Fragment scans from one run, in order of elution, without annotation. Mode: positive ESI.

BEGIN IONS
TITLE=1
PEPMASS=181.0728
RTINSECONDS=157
96.049 41
97.054 45
104.046 79
106.063 45
115.057 98
116.047 40
119.056 48
122.068 43
127.044 54
132.046 100
140.053 57
146.061 100
160.068 44
181.076 42
END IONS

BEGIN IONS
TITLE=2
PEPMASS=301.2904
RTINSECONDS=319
101.023 46
107.080 46
108.088 45
109.074 52
111.059 86
112.052 100
116.054 62
120.049 74
137.025 54
137.055 50
145.103 73
153.059 61
156.083 71
159.113 46
END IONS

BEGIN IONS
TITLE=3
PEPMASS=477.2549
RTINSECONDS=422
99.073 69
99.079 76
99.085 65
109.093 51
137.100 54
239.155 100
239.165 94
241.094 57
241.103 80
241.113 55
263.143 52
263.153 55
325.177 58
325.189 56
END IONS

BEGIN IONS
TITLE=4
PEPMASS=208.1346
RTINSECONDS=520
105.065 27
105.072 38
109.067 33
119.077 28
119.083 35
168.055 46
168.063 100
168.072 99
168.080 50
183.047 28
183.098 27
183.107 29
196.056 32
196.065 31
END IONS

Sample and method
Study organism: Fungi
MS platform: micrOTOF
Preparation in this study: Crude extracts of fungal pure cultures analysed by UPLC-HR-ESI-MS/MS on a micrOTOF instrument.
Study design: Crude extracts of fungal strains isolated from the root endosphere of various plant species across Europe were profiled by UPLC-HR-ESI-MS/MS for chemotaxonomy. Each run is a different strain grown in pure culture, so there is no designed comparison between conditions.
This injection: method: UPLC-HR-ESI-MS/MS micrOTOF; material: crude extract of pure culture; setting: root endosphere of plants, Europe
Project: Metabolomics-based chemotaxonomy of root endophytic fungi - UPLC-HR-ESI-MS/MS dataset
